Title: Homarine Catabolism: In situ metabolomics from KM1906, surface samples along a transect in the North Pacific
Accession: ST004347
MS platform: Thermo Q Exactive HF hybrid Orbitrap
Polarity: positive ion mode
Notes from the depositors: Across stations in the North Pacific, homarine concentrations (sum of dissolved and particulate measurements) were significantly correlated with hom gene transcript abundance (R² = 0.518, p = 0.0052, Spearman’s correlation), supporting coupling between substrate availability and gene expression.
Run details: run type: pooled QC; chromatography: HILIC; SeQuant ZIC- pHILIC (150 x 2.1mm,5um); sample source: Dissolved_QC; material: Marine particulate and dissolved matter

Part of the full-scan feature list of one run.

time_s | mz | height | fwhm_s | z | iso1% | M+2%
823 | 301.885 | 1.8e4 | 13 | - | - | -
824 | 172.097 | 2.2e4 | 56 | - | - | -
825 | 334.090 | 2.5e4 | 49 | - | - | -
825 | 234.134 | 2.4e4 | 34 | - | - | -
825 | 404.859 | 2.2e4 | 8 | - | - | -
825 | 340.882 | 2.1e4 | 10 | - | - | -
825 | 308.886 | 1.8e4 | 47 | - | - | -
825 | 203.956 | 7.2e4 | 83 | - | - | -
826 | 374.904 | 2.3e4 | 26 | - | - | -
826 | 300.977 | 2.2e4 | 12 | - | - | -
826 | 186.912 | 1.9e4 | 18 | - | - | -
827 | 142.948 | 4.2e4 | 63 | - | - | -
827 | 418.894 | 2.1e4 | 55 | - | - | -
827 | 297.961 | 1.9e4 | 28 | - | - | -
827 | 314.886 | 1.8e4 | 10 | - | - | -
828 | 329.280 | 2.2e4 | 19 | - | - | -
828 | 166.065 | 2.1e4 | 120 | - | - | -
828 | 124.043 | 2.0e4 | 12 | - | - | -
829 | 244.933 | 2.5e4 | 69 | - | - | -
829 | 152.128 | 1.8e4 | 96 | - | - | -
830 | 141.114 | 5.7e4 | 193 | - | - | -
830 | 475.894 | 1.9e4 | 35 | - | - | -
832 | 106.972 | 2.4e4 | 45 | - | - | -
832 | 151.097 | 1.8e4 | 20 | - | - | -
833 | 172.097 | 2.0e4 | 16 | - | - | -
833 | 502.881 | 1.7e4 | 27 | - | - | -
834 | 364.935 | 3.1e4 | 17 | - | - | -
834 | 124.041 | 2.9e4 | 23 | - | - | -
834 | 194.988 | 2.2e4 | 24 | - | - | -
834 | 256.166 | 1.7e4 | 32 | - | - | -
834 | 165.068 | 1.7e4 | 7 | - | - | -
835 | 164.930 | 3.3e4 | 56 | - | - | -
835 | 288.995 | 2.8e4 | 17 | - | - | -
836 | 286.958 | 6.1e4 | 16 | - | - | -
836 | 179.064 | 2.0e4 | 115 | - | - | -
836 | 208.935 | 1.8e4 | 58 | - | - | -
836 | 109.077 | 1.7e4 | 14 | - | - | -
837 | 414.930 | 2.4e4 | 18 | - | - | -
837 | 442.913 | 2.1e4 | 11 | - | - | -
837 | 289.987 | 1.9e4 | 10 | - | - | -
838 | 364.028 | 5.4e4 | 13 | - | - | -
838 | 465.986 | 3.0e4 | 13 | - | - | -
838 | 304.248 | 2.0e4 | 27 | - | - | -
838 | 284.921 | 1.9e4 | 15 | - | - | -
838 | 329.018 | 1.9e4 | 9 | - | - | -
838 | 167.107 | 1.8e4 | 36 | - | - | -
838 | 348.050 | 1.8e4 | 13 | - | - | -
838 | 360.181 | 1.7e4 | 27 | - | - | -
838 | 97.077 | 8.9e4 | 6 | - | - | -
838 | 369.135 | 5.3e4 | 6 | - | - | -
838 | 182.165 | 5.2e4 | 85 | - | - | -
838 | 210.197 | 4.8e4 | 12 | - | - | -
838 | 270.041 | 4.6e4 | 14 | - | - | -
838 | 321.967 | 4.4e4 | 15 | - | - | -
838 | 125.108 | 3.9e4 | 14 | - | - | -
838 | 362.994 | 2.9e4 | 10 | - | - | -
838 | 357.099 | 2.7e4 | 43 | - | - | -
838 | 75.094 | 2.6e4 | 39 | - | - | -
838 | 153.091 | 2.5e4 | 19 | - | - | -
838 | 227.262 | 2.4e4 | 6 | - | - | -
838 | 116.082 | 2.3e4 | 20 | - | - | -
838 | 248.164 | 2.1e4 | 54 | - | - | -
838 | 112.087 | 2.0e4 | 17 | - | - | -
838 | 330.947 | 2.0e4 | 12 | - | - | -
838 | 76.076 | 2.0e4 | 14 | - | - | -
838 | 100.040 | 1.8e4 | 110 | - | - | -
838 | 127.087 | 1.8e4 | 51 | - | - | -
839 | 470.941 | 9.8e4 | 12 | 1 | 21 | -
839 | 77.039 | 4.3e4 | 6 | - | - | -
839 | 343.296 | 4.1e4 | 58 | - | - | -
839 | 602.882 | 3.4e4 | 16 | - | - | -
839 | 542.915 | 3.2e4 | 15 | - | - | -
839 | 117.139 | 2.7e4 | 11 | - | - | -
839 | 313.984 | 2.3e4 | 26 | - | - | -
839 | 392.961 | 2.1e4 | 34 | - | - | -
839 | 352.929 | 1.8e4 | 6 | - | - | -
840 | 387.939 | 3.7e4 | 18 | - | - | -
840 | 262.939 | 3.3e4 | 16 | - | - | -
840 | 305.990 | 2.6e4 | 18 | - | - | -
840 | 448.959 | 2.6e4 | 12 | - | - | -
840 | 642.874 | 2.5e4 | 12 | - | - | -
840 | 366.374 | 2.1e4 | 8 | - | - | -
841 | 149.117 | 2.0e4 | 68 | - | - | -
842 | 309.973 | 4.4e4 | 14 | - | - | -
842 | 456.883 | 2.1e4 | 52 | - | - | -
842 | 314.147 | 1.9e4 | 70 | - | - | -
842 | 259.170 | 1.7e4 | 10 | - | - | -
843 | 524.905 | 3.4e4 | 17 | - | - | -
843 | 417.050 | 2.4e4 | 16 | - | - | -
843 | 288.290 | 1.9e4 | 117 | - | - | -
843 | 420.930 | 1.8e4 | 15 | - | - | -
843 | 97.065 | 1.7e4 | 32 | - | - | -
843 | 122.072 | 1.7e4 | 48 | - | - | -
844 | 342.107 | 2.2e4 | 24 | - | - | -
844 | 202.180 | 1.7e4 | 19 | - | - | -
844 | 440.907 | 1.7e4 | 21 | - | - | -
845 | 257.153 | 2.1e4 | 10 | - | - | -
848 | 226.937 | 2.0e4 | 11 | - | - | -
848 | 175.054 | 1.9e4 | 21 | - | - | -
848 | 209.154 | 1.8e4 | 19 | - | - | -
